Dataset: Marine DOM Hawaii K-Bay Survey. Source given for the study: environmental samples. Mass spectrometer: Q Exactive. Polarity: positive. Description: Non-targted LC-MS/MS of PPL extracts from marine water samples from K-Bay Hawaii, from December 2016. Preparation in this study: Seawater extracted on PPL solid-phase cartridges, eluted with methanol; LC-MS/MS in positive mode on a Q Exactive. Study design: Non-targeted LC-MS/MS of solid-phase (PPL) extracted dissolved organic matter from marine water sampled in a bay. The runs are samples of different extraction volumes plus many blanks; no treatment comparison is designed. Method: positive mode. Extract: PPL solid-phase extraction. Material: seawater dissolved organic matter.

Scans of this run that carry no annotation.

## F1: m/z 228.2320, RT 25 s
strong (>30%): 228.2322
weak (<5%): 205.0085 149.0966

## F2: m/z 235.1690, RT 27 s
strong (>30%): 235.1693
medium (5-30%): 179.1065
weak (<5%): 207.2485 99.0803

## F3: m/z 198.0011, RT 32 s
strong (>30%): 174.9851 125.0026 198.0009
medium (5-30%): 158.0029 106.9919 176.0130 100.0758 84.9598 97.0076 175.9840 179.9909 156.9753 126.9555
weak (<5%): 144.9660

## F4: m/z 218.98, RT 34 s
strong (>30%): 218.9839
medium (5-30%): 190.9887 200.9730 191.9897
weak (<5%): 196.9697 201.9741 162.9939 134.9989 84.9598 214.9802 195.9735 172.9780 153.0096 194.9740 182.9614 163.9944 213.9861 136.0003

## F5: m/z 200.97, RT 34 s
strong (>30%): 190.9888 191.9898
medium (5-30%): 162.9940 134.9988 200.9728 153.0096 84.9599 163.9949 172.9783 135.9999
weak (<5%): 97.0077 155.9746 128.1436 177.9567 154.0103 144.9829 173.9794 102.9704

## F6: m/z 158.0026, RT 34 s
strong (>30%): 125.0026 97.0077 106.9920
medium (5-30%): 128.9508 146.9614 112.9668 135.9454 128.0193 153.9560 78.9973 84.9599 125.9611 90.9478 88.9686 130.9774
weak (<5%): 134.9723 107.9505 116.9618 117.9594 135.9563 117.9459 123.9549 75.9357 90.9768 130.0169 100.0243 96.9720

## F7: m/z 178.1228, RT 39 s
strong (>30%): 178.1226
medium (5-30%): 119.0492 91.0543
weak (<5%): 120.0525 160.1122 117.0547 161.1066 135.0916 136.0759 118.0864 160.0757 161.0712 134.0962 162.0912 163.0992 92.0576

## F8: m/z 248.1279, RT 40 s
strong (>30%): 248.1284 231.1131
medium (5-30%): 231.1482 230.1177 203.1183
weak (<5%): 187.1231 231.0759 202.1227 230.1540 204.1003 205.1334 217.0977 216.0890 232.0970 190.1236 189.1027 160.0757 162.0916 206.1163 176.1066 160.1121 188.1440 204.1372 188.1083 203.1538 152.0707 158.0961 203.0845

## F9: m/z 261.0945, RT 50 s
strong (>30%): 261.0947
weak (<5%): 116.0530 126.0547 205.1221 201.1243 162.9086 203.9393 220.9056 181.9330 219.1751 84.9601 97.1277 98.0689

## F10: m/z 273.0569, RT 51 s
strong (>30%): 137.0390
medium (5-30%): 177.0705 255.0472 215.0166 215.0397 197.0291 156.9977 232.9282 195.0808 197.0055 119.0286
weak (<5%): 174.9845 138.0422 97.0076 116.9662 250.9382 256.0500 214.9409

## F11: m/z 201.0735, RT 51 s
strong (>30%): 84.9599 161.0123 179.0228 201.0736
medium (5-30%): 133.0172 151.0280 102.9704 155.9751 115.0066 120.9808 148.0183 177.9566 114.0549
weak (<5%): 197.0330 113.9637 97.0079 184.9697 128.0709 142.0864 132.9583

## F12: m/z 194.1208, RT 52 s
strong (>30%): 194.1207 137.0389
medium (5-30%): 96.9952 176.1103 176.9847
weak (<5%): 90.9478 97.0076 166.0373 148.9899 132.9948 130.9798 149.9610 175.9770 151.0056 119.0284 177.0700 108.9580 97.9948 78.9847 115.0060 177.1140 85.0287 131.9504 127.0393 125.9609 135.9458 99.0441 89.0598

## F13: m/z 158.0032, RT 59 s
strong (>30%): 125.0026 97.0077 106.9920
medium (5-30%): 128.9507 146.9613 78.9973 135.9454 153.9560
weak (<5%): 125.9610 88.9685 90.9478 107.9505 148.0187

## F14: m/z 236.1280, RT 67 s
strong (>30%): 236.1279 146.0602
medium (5-30%): 213.9227 219.1125 218.1179 219.0782
weak (<5%): 212.9638 201.9219 192.1022 183.9120 176.1070 190.0858 203.9382 231.9331 177.0543 149.0597 99.0439 219.9332 148.0756 164.0702 193.0977 178.0864 176.0692 85.0284 148.1119 169.9325 204.0661 138.0547

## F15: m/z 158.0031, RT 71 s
strong (>30%): 125.0025 106.9920 97.0077
medium (5-30%): 128.9507 146.9614 135.9453 153.9560 78.9973 125.9609
weak (<5%): 90.9477 88.9685 107.9504 148.0184

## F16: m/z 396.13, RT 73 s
strong (>30%): 379.1085 361.0914 333.0995 378.1248 380.1001 315.0888
medium (5-30%): 351.1173 396.1306 287.0910 379.1493 361.1345 213.0916 343.0828 337.1009 334.1338 378.0808 360.1113 98.0597 138.0550 362.0896 335.1187 380.1432 297.1123 350.1282 244.0970 241.0869 269.0813 159.0805

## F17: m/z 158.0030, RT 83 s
strong (>30%): 125.0026 97.0077 106.9920
medium (5-30%): 128.9507 146.9613 135.9454 78.9973 153.9560 90.9477
weak (<5%): 125.9610 88.9686 107.9505 148.0185

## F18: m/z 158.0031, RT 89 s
strong (>30%): 125.0026 106.9920 97.0077
medium (5-30%): 128.9508 146.9615 135.9455 78.9973 153.9560 125.9611
weak (<5%): 90.9478 88.9685 107.9505 148.0186

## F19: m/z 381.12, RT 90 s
strong (>30%): 381.1207 364.1037 363.1158 336.1104
medium (5-30%): 346.0933 318.0990 365.0937 345.1044 365.1334 346.1341 335.1185 364.1512 274.1082 176.0920 347.1249 257.0800 317.1083 319.1242 322.0936 299.0917 302.1019 229.0856 301.1128 228.1017 213.0909 321.1075 290.1056 337.1364

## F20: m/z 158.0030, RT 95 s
strong (>30%): 125.0025 106.9920 97.0077
medium (5-30%): 128.9507 146.9613 135.9454 78.9973 153.9560 125.9610
weak (<5%): 90.9478 88.9685 107.9505 148.0184

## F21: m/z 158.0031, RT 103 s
strong (>30%): 125.0026 106.9920 97.0077
medium (5-30%): 128.9508 146.9614 135.9454 78.9973 153.9561 125.9611
weak (<5%): 90.9479 88.9686 107.9505 126.0060 148.0185

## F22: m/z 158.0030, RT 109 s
strong (>30%): 125.0025 106.9920 97.0077
medium (5-30%): 128.9507 146.9613 135.9454 78.9972 153.9559 125.9610
weak (<5%): 90.9477 88.9686 107.9505 148.0185

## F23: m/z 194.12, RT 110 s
strong (>30%): 194.1177 135.0441 89.0598
medium (5-30%): 133.0860 136.0475
weak (<5%): 107.0491 151.0969 107.0702 176.1069 176.0703 170.9740 150.0916 148.1121 149.0600 166.0860 141.9706 178.0869

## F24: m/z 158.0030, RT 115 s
strong (>30%): 125.0025 97.0077 106.9920
medium (5-30%): 128.9507 146.9613 135.9454 78.9973 153.9560
weak (<5%): 90.9477 125.9610 88.9685 107.9504 158.0031 148.0188

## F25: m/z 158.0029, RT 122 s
strong (>30%): 125.0026 106.9920 97.0077
medium (5-30%): 128.9508 146.9614 135.9454 78.9973 153.9559
weak (<5%): 125.9610 88.9685 90.9477 107.9505 148.0184

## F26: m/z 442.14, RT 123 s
strong (>30%): 407.0939 425.1061 287.1223 361.0896 379.1051 253.0839 389.1235 424.1265 285.1089 255.1011 343.0829 361.1306 389.0848 315.0863
medium (5-30%): 333.0984 371.1138 229.0852 201.0901 257.0804 245.1147 269.0782 225.0901 380.0945 362.0877 299.0920 271.0960 163.0751 390.0817

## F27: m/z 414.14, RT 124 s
strong (>30%): 379.1015 333.0976 351.1099 361.0898 397.1145 287.0917 361.1289
medium (5-30%): 315.0861 271.0963 398.1137 213.0905 379.1415 315.1228 380.0991 187.0750 305.1012 273.1121 334.0937 231.1014 362.0909 306.0974 111.0439 241.0859 215.1057 243.1013 287.1263 189.0925 343.0828

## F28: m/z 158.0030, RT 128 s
strong (>30%): 125.0026 97.0077 106.9920
medium (5-30%): 128.9507 146.9613 135.9454 78.9973 153.9560
weak (<5%): 125.9611 90.9478 88.9686 107.9505 148.0184

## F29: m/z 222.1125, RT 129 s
strong (>30%): 222.1125
medium (5-30%): 119.0492 163.0391 178.1227 204.1016 107.0855 116.0707 199.9969 176.1069 176.9807 91.0544 135.0444 178.0865 205.0982 149.0236 87.0441 204.0658 205.1337
weak (<5%): 195.1128 177.0541 150.0913 177.0906 204.1386 159.0798 121.0651 105.0700 163.0748 117.0547

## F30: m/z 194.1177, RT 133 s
strong (>30%): 194.1178 135.0441
medium (5-30%): 176.1072 136.0475
weak (<5%): 107.0492 148.1120 177.1013 149.0596 150.0914 89.0599 136.0759 176.0708 149.0963 121.0647 166.0864 148.0760 107.0857 124.0757 149.0715

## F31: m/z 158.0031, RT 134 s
strong (>30%): 125.0027 106.9921 97.0077
medium (5-30%): 128.9508 146.9615 135.9455 78.9973 153.9561
weak (<5%): 125.9611 90.9478 88.9686 107.9506 148.0187

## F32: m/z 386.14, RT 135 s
strong (>30%): 351.1093 305.1017 369.1216 333.0976 323.1144 287.0912 386.1395 323.0772 259.0972 352.1067 277.1060 351.1441 217.0865
medium (5-30%): 231.1015 351.0708 215.1074 333.1333 305.0639 109.0648 324.1101 315.0867 201.0914 111.0440 205.0858 213.0914 241.1229 159.0799 241.0863

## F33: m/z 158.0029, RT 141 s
strong (>30%): 125.0026 97.0077 106.9920
medium (5-30%): 128.9508 146.9614 135.9454 78.9972 153.9559
weak (<5%): 125.9610 90.9478 88.9686 148.0184 107.9506

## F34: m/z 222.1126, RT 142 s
strong (>30%): 222.1132
medium (5-30%): 178.1228 116.0707 107.0856 163.0391 119.0493 204.1010 199.9969 176.9810 91.0543 205.1341 176.1064 205.0975 135.0447 121.0651 178.0864 149.0236 87.0442 150.0914
weak (<5%): 206.0811 177.0544 176.0708 204.1388 133.0650 177.0903 98.0600 163.0749 117.0544

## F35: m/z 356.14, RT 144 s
strong (>30%): 339.1119 321.0995 275.0917 338.1251 322.0931 293.1043 340.1042 303.0860 320.1146 247.0947 203.1064 294.0983 205.0858 233.0811 311.1182 201.0910 338.0871
medium (5-30%): 187.0756 292.1192 231.1022 173.0967 221.0820 229.0866 95.0492 161.0961 292.0843 213.0910 187.1122

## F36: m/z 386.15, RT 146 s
strong (>30%): 351.1083 305.1016 369.1185 333.0961 323.1153 352.1062 259.0966 287.0915 333.1331 351.1451 217.0865
medium (5-30%): 324.1103 315.0862 243.1010 277.1066 350.1249 305.1388 287.1285 261.1120 351.0710 370.1145 315.1225 368.0977 205.0860 306.1014 173.0958 231.1016 189.0909

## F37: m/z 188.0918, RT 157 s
strong (>30%): 142.0863 146.0812
medium (5-30%): 142.0500 100.0393 170.0812 96.0445 114.0550 188.0924 102.0913 143.0899 100.0757 128.0706
weak (<5%): 147.0853 170.1178 146.0604 171.0837

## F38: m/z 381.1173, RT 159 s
strong (>30%): 381.1200 364.1007 363.1129 364.1470 317.1044 365.1278 318.0992
medium (5-30%): 319.1262 347.1191 346.0920 337.1401 336.1063 271.0974 318.1358 335.1183 185.0963 346.1316 243.1027 336.1493 300.1262 289.1077 273.1145 211.1119 299.0927 229.0862 255.1018 95.0492 257.0813

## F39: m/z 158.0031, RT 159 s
strong (>30%): 125.0026 97.0077 106.9920
medium (5-30%): 128.9507 146.9613 78.9973 135.9454 153.9560
weak (<5%): 125.9610 90.9477 88.9686 114.0914 107.9505 148.0188

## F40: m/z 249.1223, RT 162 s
strong (>30%): 249.1238
medium (5-30%): 232.0962 231.1139 204.1018 232.1306 152.0707 231.1498 232.0604 226.9541
weak (<5%): 204.1384 204.0651 203.9385 176.1073 208.9429 133.1013 105.0700 231.0773 222.1116 214.0869 107.0855 188.0715 186.0912 95.0492 214.1224 83.0492 119.0857 124.0756 147.0806

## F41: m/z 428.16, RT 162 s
strong (>30%): 393.1182 375.1077 347.1137 411.1292 365.1243 329.1020 301.1074 394.1174 375.1461 376.1071
medium (5-30%): 201.0913 283.0966 347.0761 229.0866 99.0441 412.1280 255.1005 285.1123 257.1175 329.1389 191.0707 227.1065 215.1065 365.0854 175.0753 111.0441 213.0910 231.1021

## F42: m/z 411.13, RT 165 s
strong (>30%): 377.1251 394.1154 393.1226 395.1404 394.1607 331.1191 348.1109 359.1109 376.0983 349.1286 347.1161 329.1024 313.1058 375.1082 377.0860 257.1176 365.1289 376.1422 269.1171 213.0910 241.0860 227.1068 366.1197 303.1233 285.1124 185.0959 229.0854 243.1021

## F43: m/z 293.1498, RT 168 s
strong (>30%): 293.1496 233.0925
medium (5-30%): 275.1387 276.1230 275.1010 248.1283 276.0877 247.1060 230.1176 136.0760 206.1181 96.0808 230.0811 258.1128 249.1241 276.1607 277.1181 248.0918 116.0704 204.1023 105.0699 188.1072 234.0947 133.1013 159.0806 110.0603 248.1644 230.1542

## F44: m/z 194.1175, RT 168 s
strong (>30%): 194.1180 135.0441
medium (5-30%): 176.1072 177.1017 136.0474
weak (<5%): 150.0915 107.0491 176.0695 178.0860 149.0598 136.0759 121.0649 161.0837 135.0802 149.0963 166.0503 91.0544 148.0756 177.0665 167.0702 107.0854 149.1073 137.0822 152.0704 95.0492 93.0697 124.0759 167.1176

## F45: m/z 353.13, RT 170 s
strong (>30%): 353.1274 335.1201 336.1060 309.1429 318.0981 336.1483 290.1036 308.1138 289.1109 337.1370 307.1230 317.1045
medium (5-30%): 173.0959 318.1346 229.0852 292.1158 246.1131 164.0697 291.1291 243.1022 247.0971 335.1591 138.0912 290.1402 319.1227 124.0758 272.0938 187.0749

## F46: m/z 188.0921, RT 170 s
strong (>30%): 142.0864 146.0813
medium (5-30%): 142.0501 170.0814 100.0394 96.0445 114.0550 102.0914 188.0928 143.0901 100.0758 128.0707
weak (<5%): 147.0853 170.1180

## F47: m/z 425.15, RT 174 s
strong (>30%): 425.1443 408.1284 407.1405 391.1483 390.1207 373.1309 389.1294 409.1137 362.1234 345.1355 363.1045 363.1475 391.1028 345.0962 343.1188 315.1231 271.0963 372.1106 361.1314
medium (5-30%): 299.0905 344.1168 409.1549 173.0958 201.0908 255.1022 299.1275 380.1348 285.1125

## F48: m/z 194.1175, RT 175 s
strong (>30%): 194.1176 135.0441
medium (5-30%): 177.1023 176.1071 136.0473
weak (<5%): 107.0491 178.0860 150.0914 176.0701 149.0603 136.0760 148.0758 135.0804 149.0964 107.0855 93.0699 177.0662 121.0648 163.0863

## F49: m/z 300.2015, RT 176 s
strong (>30%): 89.0598 133.0860 283.1748
medium (5-30%): 177.1122 284.1782 134.0892 90.0631
weak (<5%): 195.1227 239.1490 178.1153 107.0704

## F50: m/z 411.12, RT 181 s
strong (>30%): 377.1242 395.1377 393.1187 411.1208 394.1157 331.1186 359.1125 394.1605 376.1028 329.1027 348.1091 313.1065 301.1075 349.1277 285.1129 375.1110 213.0916 347.1128 241.1227 269.1167 257.1163 239.1084 303.1239 159.0810 169.1008 376.1440 185.0956 365.1274

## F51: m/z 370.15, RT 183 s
strong (>30%): 353.1249 335.1134 289.1067 307.1186 370.1498 317.1022 352.1028 261.1115 271.0962 336.1104 215.1070 243.1025 189.0905 201.0913 245.1174 308.1134 307.0805 217.0863 219.1016 175.0751 354.1191 159.0809 229.0865
medium (5-30%): 289.1425 173.0962 352.1421 317.1383 290.1034
